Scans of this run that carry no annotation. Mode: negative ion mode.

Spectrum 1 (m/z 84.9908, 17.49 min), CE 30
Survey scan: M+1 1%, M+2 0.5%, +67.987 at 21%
57.400 53
61.625 46
70.457 100

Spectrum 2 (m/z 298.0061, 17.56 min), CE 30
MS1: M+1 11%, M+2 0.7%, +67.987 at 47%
56.996 82
80.012 28
124.002 73
145.984 100
182.106 14
189.974 21
191.007 22
203.852 13
212.990 15

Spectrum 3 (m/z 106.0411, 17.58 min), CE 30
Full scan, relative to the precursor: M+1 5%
87.979 99
98.832 100

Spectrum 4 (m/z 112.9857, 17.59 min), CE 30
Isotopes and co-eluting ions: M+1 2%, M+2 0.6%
55.530 90
61.381 79
107.741 100

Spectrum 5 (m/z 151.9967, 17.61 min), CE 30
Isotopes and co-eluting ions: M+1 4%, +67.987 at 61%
70.271 87
70.275 80
84.991 100
97.439 81
114.348 75
117.590 75
141.303 69

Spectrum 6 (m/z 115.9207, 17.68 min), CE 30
52.618 82
56.160 76
61.475 73
65.522 82
83.781 100
104.978 82
111.183 79

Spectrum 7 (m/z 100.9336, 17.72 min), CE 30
58.169 81
72.317 87
98.925 100

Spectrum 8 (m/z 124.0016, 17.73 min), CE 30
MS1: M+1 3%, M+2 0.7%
61.618 95
67.693 94
94.032 100

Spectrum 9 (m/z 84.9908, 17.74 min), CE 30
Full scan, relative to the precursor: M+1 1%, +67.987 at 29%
65.090 85
65.926 99
70.994 90
74.070 100

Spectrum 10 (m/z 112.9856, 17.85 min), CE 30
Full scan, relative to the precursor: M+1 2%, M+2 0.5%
50.216 87
56.464 84
59.128 82
61.810 74
67.349 79
82.607 100
96.795 78
97.441 92

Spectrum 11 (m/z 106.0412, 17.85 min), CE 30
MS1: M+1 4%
56.268 87
77.682 100
78.611 97
89.628 91
93.057 96

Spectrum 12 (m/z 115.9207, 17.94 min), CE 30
60.546 86
65.449 80
65.591 87
66.984 84
77.585 92
82.890 89
97.439 100

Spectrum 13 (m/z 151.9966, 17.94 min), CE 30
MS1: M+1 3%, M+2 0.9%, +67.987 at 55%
60.966 52
64.059 49
84.991 100
136.839 49

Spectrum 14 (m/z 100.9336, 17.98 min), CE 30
51.819 32
56.334 30
61.979 25
68.638 100
70.849 24
73.807 26
82.170 30
83.900 24
85.515 25
97.437 44
97.442 33

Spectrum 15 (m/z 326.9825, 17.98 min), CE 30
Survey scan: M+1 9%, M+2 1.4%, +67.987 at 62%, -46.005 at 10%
52.063 10
56.996 100
80.012 32
84.991 38
100.986 13
124.002 78
134.972 11
167.992 20
173.978 52
191.008 32
191.990 15
241.967 38
312.176 9
316.671 9

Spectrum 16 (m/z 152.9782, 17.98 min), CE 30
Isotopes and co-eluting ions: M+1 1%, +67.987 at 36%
60.283 56
69.793 60
69.797 99
71.773 61
97.437 59
97.442 100
100.866 55
106.013 70

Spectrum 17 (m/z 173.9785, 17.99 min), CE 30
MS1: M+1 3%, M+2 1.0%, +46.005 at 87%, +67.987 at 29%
56.996 100
65.996 13
68.067 10
83.001 42
99.926 32
100.002 10
104.097 9
115.921 37
116.929 28
124.932 10
140.831 9
145.984 22
173.979 25

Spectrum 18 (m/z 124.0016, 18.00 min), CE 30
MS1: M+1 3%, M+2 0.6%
55.782 73
80.319 82
90.267 100
107.036 76

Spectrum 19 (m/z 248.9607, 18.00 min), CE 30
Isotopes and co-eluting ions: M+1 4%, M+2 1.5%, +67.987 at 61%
69.169 6
112.986 100

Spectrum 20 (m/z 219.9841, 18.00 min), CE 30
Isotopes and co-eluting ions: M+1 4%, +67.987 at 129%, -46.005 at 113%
56.996 11
58.992 9
68.996 7
84.991 100
112.986 24
152.979 17

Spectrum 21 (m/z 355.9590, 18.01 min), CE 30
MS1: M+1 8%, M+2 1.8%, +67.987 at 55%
56.996 3
64.031 3
79.081 3
84.991 100
112.986 14
151.996 22
152.978 25
196.968 5
219.985 3
220.966 19
278.935 4
312.713 3

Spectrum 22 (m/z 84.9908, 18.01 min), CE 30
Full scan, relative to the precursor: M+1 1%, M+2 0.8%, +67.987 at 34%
52.531 92
59.402 79
69.856 95
70.620 100
70.627 93
78.694 88

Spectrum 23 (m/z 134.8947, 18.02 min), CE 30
51.774 4
52.163 4
70.004 6
134.895 100

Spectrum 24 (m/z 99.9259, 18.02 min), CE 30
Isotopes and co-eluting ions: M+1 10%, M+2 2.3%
99.926 100

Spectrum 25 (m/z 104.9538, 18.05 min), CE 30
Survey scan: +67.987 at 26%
61.664 95
63.289 86
64.876 95
72.912 80
80.594 90
91.851 100
95.206 85

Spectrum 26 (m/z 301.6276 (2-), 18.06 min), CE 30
74.962 22
79.957 45
84.991 7
96.922 13
96.960 15
97.436 4
97.443 6
99.925 3
102.957 8
104.953 6
112.985 3
163.076 3
164.926 3
187.941 2
188.942 9
189.941 3
232.931 6
233.932 4
301.626 100
360.222 32
361.222 6
523.290 4

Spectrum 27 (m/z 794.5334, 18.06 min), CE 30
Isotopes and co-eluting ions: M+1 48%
78.959 3
96.960 36
102.957 2
112.986 22
113.989 4
136.895 3
152.996 2
180.974 2
182.901 4
241.005 2
248.962 5
249.965 2
316.949 2
318.874 2
384.936 3
385.943 2
386.862 3
453.925 1
465.306 2
540.282 2
772.805 2
794.534 100

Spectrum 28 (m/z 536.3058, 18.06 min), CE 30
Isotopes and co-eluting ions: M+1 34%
78.959 7
79.957 15
95.952 8
96.960 73
98.956 4
112.986 100
129.976 5
148.919 4
152.996 8
180.973 10
204.917 4
237.223 12
248.961 26
265.149 7
280.265 17
316.947 22
329.789 7
468.292 15
469.292 5
479.284 5
481.299 11
536.303 31

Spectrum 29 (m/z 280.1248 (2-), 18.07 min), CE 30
50.839 2
61.388 3
64.263 2
67.876 17
67.880 5
96.960 62
97.442 11
280.124 100
287.943 3
408.937 3
463.290 8

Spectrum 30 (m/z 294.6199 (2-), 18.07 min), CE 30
54.104 8
68.570 12
68.573 33
79.957 26
96.960 39
97.437 11
97.442 16
114.318 7
114.417 8
115.480 8
130.984 14
132.487 7
149.062 10
158.979 55
167.179 8
189.128 8
226.966 11
229.018 13
255.105 10
294.619 100
351.074 9
360.223 32

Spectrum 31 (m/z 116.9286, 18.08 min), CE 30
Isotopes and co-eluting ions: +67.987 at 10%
54.279 95
55.963 84
57.493 90
69.716 98
104.939 100
104.947 88
110.786 99

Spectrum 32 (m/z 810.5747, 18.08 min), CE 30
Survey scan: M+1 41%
59.042 3
78.959 74
90.060 4
90.065 6
96.960 5
96.970 13
161.071 3
170.914 4
172.055 4
241.012 71
259.022 28
296.686 4
397.132 5
420.736 3
614.060 3
651.027 3
772.919 4
810.573 100

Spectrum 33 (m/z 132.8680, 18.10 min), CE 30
55.376 31
58.806 37
61.476 33
69.469 70
70.109 31
97.441 62
132.868 100

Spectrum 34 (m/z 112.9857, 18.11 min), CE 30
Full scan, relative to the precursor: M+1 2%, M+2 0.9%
54.573 98
55.793 88
57.960 88
73.760 82
92.643 100
96.724 93

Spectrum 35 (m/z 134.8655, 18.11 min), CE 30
70.062 52
110.023 32
120.104 32
134.865 100

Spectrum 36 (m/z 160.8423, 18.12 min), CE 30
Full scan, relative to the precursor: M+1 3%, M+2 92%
125.873 1
157.863 1
160.842 100

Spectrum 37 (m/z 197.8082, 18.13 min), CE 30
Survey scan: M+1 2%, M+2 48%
160.842 35
162.839 100
197.808 97

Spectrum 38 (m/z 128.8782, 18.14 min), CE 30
51.902 40
69.496 100
70.884 43
97.439 87

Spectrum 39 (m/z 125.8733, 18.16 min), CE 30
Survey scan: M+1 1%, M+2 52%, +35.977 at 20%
55.554 77
70.417 100
97.436 72
97.442 90

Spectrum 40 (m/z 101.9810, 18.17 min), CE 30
50.186 87
51.286 81
69.257 100
79.840 81
88.596 83
90.598 82
91.094 90

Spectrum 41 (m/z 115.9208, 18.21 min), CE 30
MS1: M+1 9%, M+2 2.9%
58.113 89
60.492 80
61.180 74
61.296 100
64.206 82
73.023 87
81.007 90
97.440 80

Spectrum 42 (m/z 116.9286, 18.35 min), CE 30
67.780 94
92.789 100
97.549 83

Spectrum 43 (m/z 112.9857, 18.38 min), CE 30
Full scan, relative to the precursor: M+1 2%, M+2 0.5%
60.685 88
60.765 91
73.073 89
74.775 93
77.365 94
83.217 85
83.589 100
105.842 84

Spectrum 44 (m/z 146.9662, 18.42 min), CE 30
61.988 100
87.925 5
90.934 4
102.949 13
123.947 4

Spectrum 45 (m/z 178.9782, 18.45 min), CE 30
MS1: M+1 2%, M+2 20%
59.014 5
90.998 33
104.928 9
121.029 3
134.988 100
178.978 27

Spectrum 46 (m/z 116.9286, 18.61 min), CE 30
55.841 97
62.631 88
66.712 83
69.307 91
96.885 85
100.826 100

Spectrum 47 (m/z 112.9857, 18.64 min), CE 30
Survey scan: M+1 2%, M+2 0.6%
51.242 79
87.018 100
95.584 94
108.687 89

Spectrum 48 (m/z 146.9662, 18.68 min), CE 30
61.988 100
87.925 5
102.949 9

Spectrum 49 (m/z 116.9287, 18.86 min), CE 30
56.945 88
70.171 87
96.784 100
106.450 96

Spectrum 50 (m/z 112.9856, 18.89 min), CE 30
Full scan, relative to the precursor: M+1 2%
50.025 72
51.032 68
51.035 63
51.942 72
53.964 67
54.020 75
59.084 72
59.973 69
60.019 68
61.026 100
63.918 76
65.933 62
72.073 78
73.935 65
75.082 84
77.077 65
80.874 82
84.976 94
90.906 71
98.044 63
101.084 82
109.899 76

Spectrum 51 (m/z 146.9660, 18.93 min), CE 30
61.988 100
87.925 5
102.949 12

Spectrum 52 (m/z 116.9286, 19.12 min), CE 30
55.826 77
63.472 86
73.020 77
76.796 100
98.057 86
105.743 92

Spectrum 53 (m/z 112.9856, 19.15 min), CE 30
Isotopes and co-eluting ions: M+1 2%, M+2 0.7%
54.694 80
56.604 93
60.779 89
68.195 94
70.551 85
71.589 79
78.108 82
90.702 100
99.884 88
106.053 86

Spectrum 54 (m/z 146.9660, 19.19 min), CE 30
61.988 100
87.925 6
90.934 3
102.949 17
123.946 3

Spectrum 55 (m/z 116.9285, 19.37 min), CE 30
57.631 52
69.410 100
85.148 55
91.164 51

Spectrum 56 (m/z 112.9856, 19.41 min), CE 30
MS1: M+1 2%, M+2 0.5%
51.641 89
54.759 97
55.254 82
68.492 99
99.657 100

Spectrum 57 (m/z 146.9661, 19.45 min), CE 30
58.959 4
61.988 100
87.925 6
94.857 3
102.949 22
123.945 4

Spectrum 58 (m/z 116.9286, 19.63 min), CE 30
51.300 93
55.856 86
65.092 100
69.273 88

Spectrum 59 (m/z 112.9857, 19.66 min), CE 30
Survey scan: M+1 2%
54.220 80
80.257 95
80.262 100
93.227 98
97.439 87

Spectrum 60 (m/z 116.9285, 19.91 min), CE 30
50.068 78
51.927 95
53.039 90
56.914 77
58.081 86
61.990 67
67.012 67
71.889 83
76.086 77
78.917 70
82.886 92
84.016 100
89.885 93
92.858 88
94.881 92
95.084 98
108.958 86

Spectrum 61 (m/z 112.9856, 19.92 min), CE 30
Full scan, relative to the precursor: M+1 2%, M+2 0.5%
54.555 94
64.409 88
71.163 83
97.441 100

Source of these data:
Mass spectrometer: Thermo Scientific Q Exactive Plus
MassIVE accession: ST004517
